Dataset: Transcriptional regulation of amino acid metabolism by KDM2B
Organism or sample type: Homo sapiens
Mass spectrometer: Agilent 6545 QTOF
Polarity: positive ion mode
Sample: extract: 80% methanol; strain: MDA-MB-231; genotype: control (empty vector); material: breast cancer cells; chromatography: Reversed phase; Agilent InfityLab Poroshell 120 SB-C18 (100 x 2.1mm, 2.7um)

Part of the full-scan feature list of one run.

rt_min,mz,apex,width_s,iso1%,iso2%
11.73,380.227,1.6e5,7,-,-
11.74,177.090,2.7e5,6,-,-
11.74,1020.929,2.0e5,3,-,-
11.75,197.164,6.0e5,6,12,-
11.75,211.096,3.5e5,4,-,-
11.76,163.133,1.9e5,11,-,-
11.77,599.548,3.5e5,5,41,-
11.80,691.379,6.2e5,4,102,-
11.80,1036.562,3.1e5,5,122,-
11.80,858.944,1.9e5,4,80,-
11.81,144.138,3.8e5,6,-,-
11.81,437.436,2.5e5,264,14,-
11.81,217.065,1.8e5,4,-,-
11.81,234.169,1.7e5,4,-,-
11.82,288.216,2.6e5,9,-,-
11.83,375.242,4.3e5,5,42,-
11.83,266.195,3.3e5,4,-,-
11.83,143.106,3.0e5,6,-,-
11.83,294.227,2.0e5,4,-,-
11.83,127.039,2.0e5,17,-,-
11.83,749.476,1.9e5,4,39,-
11.83,271.190,1.7e5,8,-,-
11.83,249.169,1.7e5,4,-,-
11.89,244.190,9.9e5,5,14,-
11.89,184.169,3.7e5,5,-,-
11.89,252.156,2.4e5,4,-,-
11.89,226.179,1.9e5,6,-,-
11.89,317.243,1.9e5,4,-,-
11.90,229.143,2.7e5,8,-,-
11.92,288.216,2.9e5,4,-,-
11.92,316.247,2.5e5,15,-,-
11.92,204.159,1.9e5,6,-,-
11.93,391.270,1.0e6,4,22,-
11.93,374.242,6.4e5,4,-,-
11.93,163.075,3.6e5,7,10,-
11.93,201.148,3.5e5,6,-,-
11.93,185.117,1.9e5,3,-,-
11.93,218.174,1.7e5,6,-,-
11.94,589.777,8.6e5,5,56,-
11.94,215.163,2.3e5,6,-,-
11.94,598.290,1.8e5,5,75,-
11.96,260.185,3.4e5,5,-,-
11.96,235.169,2.0e5,32,-,-
11.96,153.127,1.7e5,15,-,-
11.99,340.222,4.0e5,5,-,-
11.99,331.203,3.8e5,5,-,-
11.99,522.253,2.1e5,5,24,-
11.99,318.190,1.7e5,19,-,-
12.00,131.085,1.9e5,3,-,-
12.00,185.164,1.8e5,6,-,-
12.01,231.148,2.3e5,5,-,-
12.02,837.530,2.0e5,5,48,-
12.02,419.770,1.8e5,5,-,-
12.03,191.106,4.3e5,4,-,-
12.04,135.080,9.3e5,6,-,-
12.04,107.049,8.3e5,5,-,-
12.04,996.131,2.5e5,4,24,-
12.04,996.331,2.1e5,6,-,-
12.06,214.179,1.2e6,6,15,-
12.06,259.237,3.0e5,6,-,-
12.06,996.529,2.7e5,4,-,-
12.06,158.153,2.3e5,6,-,-
12.07,253.106,9.6e5,5,13,-
12.07,213.195,3.4e5,10,-,-
12.07,235.168,1.9e5,23,-,-
12.07,280.132,1.8e5,4,-,-
12.07,996.730,1.7e5,6,-,-
12.08,239.127,5.5e5,14,-,-
12.08,284.185,3.2e5,15,-,-
12.08,288.195,2.0e5,13,-,-
12.09,822.802,3.6e5,4,125,-
12.10,181.038,5.8e5,240,-,-
12.11,381.321,1.6e5,5,57,-
12.13,197.164,1.4e6,6,10,-
12.13,483.218,4.3e5,5,28,-
12.13,261.169,2.4e5,4,-,-
12.13,278.195,1.7e5,6,-,-
12.14,306.190,4.5e5,6,18,-
12.14,334.221,2.2e5,7,19,-
12.15,217.121,2.7e5,4,-,-
12.15,276.180,2.7e5,12,-,-
12.15,127.111,1.8e5,6,-,-
12.16,223.096,1.2e6,4,13,-
12.16,716.456,3.1e5,4,39,-
12.17,157.122,5.8e5,6,-,-
12.17,139.111,4.6e5,7,10,-
12.17,203.127,2.1e5,6,-,-
12.19,251.138,2.9e5,5,17,-
12.22,261.253,1.0e6,4,-,-
12.22,179.063,8.1e5,92,-,-
12.22,198.185,3.0e5,5,-,-
12.23,192.138,1.1e6,5,14,-
12.23,236.221,1.1e6,5,14,-
12.23,288.216,6.7e5,5,14,-
12.23,208.190,3.4e5,6,-,-
12.23,115.112,2.1e5,4,-,-
12.24,257.174,5.6e5,5,-,-
12.24,183.149,4.7e5,6,10,-
12.24,243.159,4.2e5,5,-,-
12.24,186.221,3.4e5,5,-,-
12.24,274.200,2.8e5,6,-,-
12.24,260.185,2.6e5,7,-,-
12.26,158.012,1.0e6,302,-,-
12.26,384.294,2.3e5,11,24,-
12.27,167.022,2.9e5,217,-,-
12.27,270.217,1.8e5,6,-,-
12.28,229.143,1.9e5,9,-,-
12.29,181.049,1.5e6,4,-,-
12.29,163.039,1.2e6,4,-,-
12.29,776.419,2.6e5,5,58,-
12.29,150.026,2.0e5,3,-,-
12.29,266.138,1.6e5,4,-,-
12.31,233.116,7.2e5,5,-,-
12.31,202.216,6.2e5,5,-,-
12.31,203.106,2.0e5,6,-,-
12.31,143.085,1.7e5,4,-,-
12.33,296.184,5.3e5,5,18,-
12.33,271.237,1.7e5,6,-,-
12.33,318.226,1.6e5,6,-,-
12.34,245.174,9.1e5,4,-,-
12.34,125.986,3.6e5,345,-,-
12.35,213.195,1.2e6,5,-,-
12.35,234.169,1.1e6,4,-,-
12.35,217.143,4.6e5,5,-,-
12.35,231.158,4.2e5,4,-,-
12.35,326.159,4.0e5,5,21,-
12.35,290.195,2.5e5,12,14,-
12.36,275.232,1.8e5,5,-,-
12.36,354.190,1.7e5,5,-,-
12.37,169.122,5.7e5,6,-,-
12.37,134.996,3.7e5,36,-,-
12.37,151.111,2.1e5,49,-,-
12.40,262.237,4.1e5,5,12,-
12.40,420.128,3.7e5,4,23,-
12.42,257.221,4.7e5,5,-,-
12.42,533.324,3.7e5,5,40,-
12.43,127.111,1.9e5,13,-,-
12.44,492.233,5.8e5,11,32,-
12.46,197.164,1.3e6,6,11,-
12.46,273.075,2.0e5,5,-,-
12.47,475.207,1.4e6,11,25,4
12.47,718.904,6.5e5,4,79,-
12.47,520.264,5.3e5,11,28,-
12.48,249.148,5.2e5,6,18,-
12.48,260.221,4.3e5,5,16,-
12.48,229.179,3.9e5,5,-,-
12.48,151.148,2.8e5,4,-,-
12.48,215.163,2.5e5,12,-,-
12.51,277.248,5.5e5,4,-,-
12.51,184.169,1.9e5,4,-,-
12.51,127.039,1.7e5,5,-,-
12.53,324.191,6.9e5,5,12,-
12.53,307.164,3.3e5,3,-,-
12.53,352.221,2.7e5,5,-,-
12.53,264.159,1.7e5,3,-,-
12.54,228.195,3.3e5,6,-,-
12.56,298.200,2.7e5,5,-,-
12.56,384.247,2.0e5,4,30,-
12.57,195.101,7.6e5,6,12,-
12.57,183.137,6.0e5,6,13,-
12.57,332.224,3.2e5,4,50,-
12.60,436.253,2.1e5,6,28,-
12.61,323.159,5.2e5,5,20,-
12.61,340.186,2.9e5,5,-,-
12.61,153.127,2.5e5,50,13,-
12.61,368.217,2.5e5,4,-,-
12.61,169.085,2.0e5,6,-,-
12.61,94.065,1.9e5,233,-,-
12.63,466.200,1.7e5,4,-,-
12.63,228.231,1.7e5,4,-,-
12.63,267.267,1.6e5,299,-,-
12.66,419.315,1.0e6,44,30,-
12.66,253.106,3.4e5,6,17,-
12.67,283.153,2.1e5,6,-,-
12.67,127.072,1.9e5,9,-,-
12.68,265.103,4.6e5,5,13,-
12.68,249.148,3.8e5,6,15,-
12.69,225.195,4.4e5,4,-,-
12.69,185.153,3.1e5,22,-,-
12.73,381.242,8.0e5,5,54,-
12.73,430.260,3.9e5,4,40,-
12.73,441.797,3.4e5,4,47,-
12.73,793.505,2.3e5,4,47,-
12.73,299.160,2.0e5,6,-,-
12.73,573.374,1.7e5,4,28,-
12.74,298.165,2.5e5,5,-,-
12.74,163.132,1.9e5,25,-,-
12.75,300.216,1.3e6,5,16,-
12.76,195.138,2.0e5,12,-,-
12.76,270.206,1.9e5,4,-,-
12.79,315.300,6.3e5,3,-,-
12.79,508.192,2.5e5,9,28,-
12.79,151.111,1.7e5,44,-,-
12.79,250.237,1.7e5,4,-,-
12.81,201.196,2.3e5,4,-,-
12.81,316.247,1.7e5,4,-,-
12.82,217.143,1.7e5,10,-,-
12.83,182.985,4.6e5,352,-,-
12.83,231.158,2.0e5,5,-,-
12.83,127.072,1.9e5,5,-,-
12.84,211.180,1.0e6,8,12,-
12.84,479.358,2.6e5,4,-,-
12.85,200.164,4.3e5,6,-,-
12.85,414.211,1.8e5,5,-,-
12.86,111.080,2.0e5,128,-,-
12.86,399.129,1.6e5,10,-,-
12.88,180.174,1.4e6,4,-,-
12.88,287.232,1.3e6,5,-,-
12.88,317.279,1.0e6,5,18,-
12.88,163.148,7.8e5,5,14,-
12.88,181.158,6.1e5,5,19,-
12.88,209.153,3.4e5,7,-,-
12.88,135.080,2.6e5,5,-,-
12.88,138.127,2.6e5,3,-,-
12.88,303.264,2.4e5,5,-,-
12.88,173.132,2.2e5,5,-,-
12.88,314.163,2.2e5,5,-,-
12.88,121.101,2.0e5,9,-,-
12.88,339.136,2.0e5,4,-,-
12.88,298.109,1.6e5,5,-,-
12.89,436.432,8.5e5,329,-,-
12.89,330.135,5.4e5,5,19,-
12.89,275.232,3.5e5,6,-,-
12.89,124.112,3.0e5,5,-,-
12.89,89.079,2.4e5,7,-,-
12.89,169.122,2.3e5,6,-,-
12.89,328.142,2.0e5,5,-,-
12.89,361.153,1.8e5,5,-,-
12.89,255.158,1.7e5,5,-,-
12.89,282.146,1.6e5,5,-,-
12.90,201.148,1.9e5,7,-,-
12.90,343.295,1.8e5,5,-,-
12.90,213.184,1.7e5,6,-,-
12.92,398.878,1.9e5,32,-,-
12.93,349.211,1.2e6,4,19,-
12.93,113.096,3.8e5,5,-,-
12.96,223.132,3.4e5,4,-,-
12.96,89.116,2.1e5,7,-,-
12.96,316.211,1.7e5,7,-,-
12.97,195.114,4.3e5,8,-,-
12.97,302.232,3.5e5,22,-,-
12.97,134.996,3.3e5,9,-,-
12.97,328.211,2.0e5,5,-,-
12.97,163.132,1.7e5,3,-,-
12.98,260.221,2.0e5,15,-,-
12.98,330.263,2.0e5,21,-,-
12.99,823.514,5.1e5,5,49,-
12.99,225.184,1.9e5,10,-,-
13.00,229.179,5.3e5,3,-,-
13.00,215.163,4.2e5,7,-,-
13.00,247.164,1.6e5,4,-,-
13.00,438.245,1.6e5,6,54,-
13.01,441.271,2.1e5,5,-,-
13.01,153.091,1.8e5,14,-,-
13.03,197.164,1.0e6,8,-,-
13.03,181.038,6.7e5,194,-,-
13.03,320.206,3.4e5,6,-,-
13.03,366.236,2.8e5,5,60,-
13.03,679.437,2.3e5,5,-,-
13.03,303.180,1.6e5,4,-,-
13.04,434.274,2.9e5,5,36,-
13.05,163.111,3.3e5,5,-,-
13.05,275.184,1.6e5,3,-,-
13.06,103.131,6.8e5,102,-,-
13.06,243.195,4.6e5,6,-,-
13.06,283.201,4.2e5,3,-,-
13.06,318.226,1.9e5,17,-,-
13.06,193.158,1.7e5,7,-,-
13.07,305.279,6.6e5,5,19,-
13.07,257.221,4.3e5,4,-,-
13.07,251.732,2.8e5,6,40,-
13.07,203.106,2.7e5,8,-,-
13.08,270.206,4.9e5,5,-,-
13.08,265.143,3.4e5,5,-,-
13.08,167.022,2.4e5,14,-,-
13.10,236.200,2.4e5,4,-,-
13.11,219.173,5.1e5,5,-,-
13.11,89.079,2.0e5,6,-,-
13.11,853.525,1.7e5,4,-,-
13.13,166.985,3.0e5,6,-,-
13.14,616.478,2.7e5,6,-,-
13.14,93.055,1.7e5,194,-,-
13.15,437.310,8.4e5,6,21,-
13.15,424.327,3.5e5,6,-,-
13.17,407.300,1.2e6,6,-,-
13.17,773.493,6.1e5,4,47,-
13.17,310.164,3.8e5,4,-,-
13.17,361.233,3.5e5,5,-,-
13.17,1171.818,3.2e5,4,95,-
13.17,460.212,3.1e5,5,-,-
13.17,794.552,2.3e5,4,49,-
13.17,150.015,1.7e5,105,-,-
13.18,826.576,1.2e6,6,48,-
13.18,291.192,5.0e5,6,-,-
13.18,223.619,4.3e5,5,-,-
13.18,812.562,3.0e5,3,-,-
13.18,476.182,2.5e5,6,-,-
13.19,435.331,8.2e5,6,-,-
13.19,103.075,5.5e5,3,-,-
13.19,104.107,4.1e5,64,-,-
13.19,713.449,2.8e5,4,96,-
13.19,447.333,2.3e5,6,-,-
13.19,488.242,2.2e5,5,-,-
13.20,453.334,7.6e5,8,12,-
13.20,475.363,5.4e5,7,41,-
13.20,271.189,4.5e5,6,-,-
13.20,824.600,2.4e5,4,-,-
13.20,230.211,2.4e5,3,-,-
13.20,414.214,2.3e5,7,-,-
13.20,268.103,1.9e5,22,-,-
13.20,353.221,1.9e5,6,-,-
13.21,257.174,3.2e5,5,-,-
13.21,104.075,2.3e5,14,-,-
13.21,90.055,1.8e5,8,-,-
13.21,315.263,1.7e5,4,-,-
13.23,706.440,4.4e5,4,103,-
13.23,302.232,4.1e5,6,-,-
13.23,177.127,3.7e5,6,-,-
13.25,253.179,1.7e5,5,-,-
13.26,304.211,2.3e5,8,-,-
13.27,219.159,1.1e6,5,12,-
13.27,236.185,7.7e5,5,-,-
13.27,264.216,3.5e5,4,-,-
13.27,212.183,2.5e5,7,-,-
13.28,195.138,4.1e5,6,14,-
13.28,167.022,2.7e5,5,-,-
13.28,230.174,2.6e5,6,-,-
13.28,227.163,2.0e5,5,-,-
13.29,335.090,7.8e5,6,20,-
13.29,167.143,2.6e5,7,-,-
13.29,309.180,2.4e5,5,-,-
13.30,248.185,1.4e6,5,11,-
13.30,259.189,1.3e6,5,14,-
13.30,231.158,6.9e5,5,-,-
13.30,245.174,6.2e5,3,-,-
13.30,217.143,2.7e5,5,-,-
13.30,127.073,1.8e5,20,-,-
13.32,234.169,1.8e5,7,-,-
13.33,228.195,8.5e5,8,-,-
13.33,343.187,3.9e5,4,-,-
13.33,242.211,3.2e5,4,-,-
13.33,464.372,2.4e5,34,-,-
13.33,163.132,1.9e5,17,-,-
13.34,287.221,2.1e5,13,-,-
13.34,321.273,1.9e5,4,-,-
13.35,350.101,1.1e6,4,21,-
13.35,327.007,9.6e5,8,10,91
13.35,289.248,8.6e5,11,17,-
13.35,372.064,3.1e5,8,-,-
13.35,303.179,1.7e5,5,-,-
13.36,172.169,1.0e6,4,11,-
13.36,165.127,5.2e5,6,-,-
13.36,331.001,2.7e5,8,-,-
13.36,374.062,2.7e5,8,17,33
13.36,269.210,2.0e5,13,-,-
13.36,442.206,1.9e5,5,-,-
13.36,131.010,1.8e5,123,-,-
13.38,427.267,1.4e6,4,43,-
13.38,853.526,5.2e5,5,42,12
13.38,262.201,2.4e5,7,-,-
13.38,313.178,2.0e5,4,-,-
13.38,224.062,1.6e5,28,-,-
13.40,841.481,4.5e5,4,43,41
13.40,274.201,2.1e5,6,-,-
13.41,314.304,6.5e5,5,34,-
13.41,246.169,3.1e5,6,-,-
13.41,229.143,3.0e5,5,-,-
13.41,355.174,1.8e5,5,-,-
13.42,134.996,3.4e5,35,-,-
13.42,163.111,3.1e5,5,13,-
13.42,213.148,2.7e5,15,-,-
13.42,97.065,2.6e5,406,-,-
13.42,206.190,2.2e5,5,-,-
13.43,223.063,1.1e6,26,-,-
13.43,166.984,2.8e5,8,-,-
13.43,320.206,2.7e5,12,-,-
13.43,233.174,1.8e5,4,-,-
13.43,267.195,1.8e5,5,-,-
13.45,235.168,2.3e5,41,-,-
13.46,153.127,5.9e5,6,12,-
13.47,188.164,3.2e5,5,-,-
13.47,167.143,1.6e5,6,-,-
13.48,194.117,3.4e5,105,-,-
13.49,242.211,5.7e5,5,-,-
13.49,240.195,4.9e5,5,-,-
13.49,236.073,3.9e5,19,-,-
13.49,167.022,2.7e5,7,-,-
13.50,258.170,4.5e5,4,-,-
13.50,277.179,2.2e5,7,-,-
13.53,463.294,4.7e5,6,48,-
13.53,235.132,3.4e5,4,-,-
13.53,232.190,2.9e5,16,-,-
13.54,310.200,2.4e5,6,-,-
13.54,151.148,1.8e5,16,-,-
13.55,268.153,2.8e5,6,-,-
13.55,286.201,2.1e5,6,-,-
13.55,267.267,1.8e5,6,-,-
13.56,217.121,1.5e6,8,16,-
13.56,219.137,9.4e5,5,16,-
13.56,236.164,7.5e5,3,-,-
